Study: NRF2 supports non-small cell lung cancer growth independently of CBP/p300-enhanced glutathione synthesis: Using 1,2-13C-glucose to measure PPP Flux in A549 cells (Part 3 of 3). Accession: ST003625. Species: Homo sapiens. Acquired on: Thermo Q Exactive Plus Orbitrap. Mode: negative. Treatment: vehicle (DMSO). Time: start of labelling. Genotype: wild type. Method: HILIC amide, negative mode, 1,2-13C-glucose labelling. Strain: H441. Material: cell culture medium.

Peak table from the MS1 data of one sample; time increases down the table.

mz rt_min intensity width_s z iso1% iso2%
125.899 3.76 2.3e5 2 - - -
95.980 3.76 1.2e5 3 - - -
117.018 3.77 1.3e6 6 - - -
123.901 3.77 7.5e5 9 - - -
188.056 3.77 3.2e5 4 - - -
159.065 3.77 2.4e5 7 - - -
116.888 3.77 2.1e5 1 - - -
140.963 3.77 1.8e5 1 - - -
72.992 3.77 4.2e5 40 - - -
99.925 3.77 4.1e5 4 - - -
116.968 3.77 3.0e5 6 - - -
234.976 3.77 1.8e5 4 - - -
137.026 3.78 1.0e5 5 - - -
269.549 3.78 2.0e5 3 - - -
387.026 3.78 1.0e5 9 - - -
415.577 3.79 2.2e5 7 - - -
540.105 3.79 1.3e5 6 - - -
364.727 3.79 2.3e5 6 - - -
141.022 3.79 2.0e5 1 - - -
152.985 3.79 9.9e4 3 - - -
118.932 3.80 3.6e5 28 - - -
116.886 3.80 2.9e5 3 - - -
125.899 3.80 2.8e5 4 - - -
248.847 3.80 1.9e5 3 - - -
463.013 3.80 1.3e5 6 - - -
145.013 3.80 1.0e5 3 - - -
350.067 3.80 2.5e5 5 - - -
254.961 3.80 1.2e5 16 - - -
99.924 3.81 4.2e5 1 - - -
224.877 3.81 2.4e5 16 - - -
187.061 3.81 1.6e5 12 - - -
181.034 3.81 1.2e5 13 - - -
149.944 3.81 1.5e5 12 - - -
194.896 3.81 1.0e5 4 - - -
116.923 3.82 2.9e5 4 - - -
91.029 3.82 6.1e5 31 - - -
321.064 3.82 2.4e5 8 2 39 -
249.101 3.82 1.7e5 3 - - -
310.036 3.82 4.4e5 30 - - -
99.925 3.82 4.3e5 7 - - -
116.968 3.82 2.9e5 4 - - -
267.030 3.82 1.0e5 2 - - -
141.070 3.83 2.1e5 4 - - -
121.040 3.83 1.2e5 2 - - -
234.029 3.83 1.0e5 4 - - -
420.073 3.83 1.7e5 7 - - -
350.569 3.83 1.1e5 4 - - -
428.838 3.84 1.0e5 3 - - -
145.050 3.84 1.3e6 7 1 6 -
299.056 3.84 4.9e5 6 - - -
199.133 3.84 1.4e5 11 - - -
201.996 3.84 1.3e5 2 - - -
144.066 3.84 9.6e4 10 - - -
334.054 3.84 9.6e4 10 - - -
99.008 3.85 8.5e5 3 - - -
328.071 3.85 1.4e5 4 - - -
290.985 3.85 1.2e5 3 - - -
216.944 3.85 4.0e5 3 - - -
425.124 3.85 2.9e5 4 - - -
95.980 3.85 1.6e5 2 - - -
284.920 3.85 1.5e5 5 - - -
159.029 3.85 1.3e5 10 - - -
374.088 3.86 3.9e5 3 - - -
135.029 3.86 3.0e5 7 - - -
468.042 3.86 1.7e5 1 - - -
185.045 3.86 1.2e5 2 - - -
484.143 3.86 1.2e5 2 - - -
279.095 3.86 1.3e6 2 1 6 -
390.065 3.86 1.1e6 2 1 13 -
134.046 3.86 1.1e6 2 - - -
433.205 3.86 8.9e5 2 1 20 -
298.102 3.86 8.9e5 3 1 15 -
301.077 3.86 8.1e5 3 1 14 -
154.098 3.86 6.5e5 2 - - -
198.088 3.86 6.2e5 3 - - -
217.096 3.86 5.2e5 2 - - -
455.188 3.86 3.3e5 2 - - -
432.111 3.86 3.1e5 2 - - -
136.891 3.86 3.1e5 3 - - -
115.003 3.86 2.7e5 15 - - -
166.022 3.86 2.7e5 43 - - -
332.019 3.86 1.4e5 2 - - -
402.100 3.86 1.2e5 1 - - -
300.060 3.86 9.6e4 6 - - -
102.018 3.86 9.5e4 4 - - -
172.108 3.87 4.0e5 2 - - -
314.030 3.87 1.8e5 2 - - -
203.056 3.87 1.6e5 3 - - -
135.894 3.87 1.4e5 4 - - -
103.002 3.87 6.7e5 17 - - -
161.045 3.87 3.8e5 6 - - -
161.913 3.87 1.9e5 10 - - -
456.092 3.87 1.8e5 3 - - -
248.849 3.87 1.5e5 2 - - -
380.105 3.87 1.5e5 3 - - -
247.990 3.87 1.4e5 6 - - -
402.587 3.87 1.3e5 5 - - -
220.982 3.87 1.2e5 2 - - -
238.081 3.87 1.1e5 3 - - -
134.894 3.87 9.3e5 4 - - -
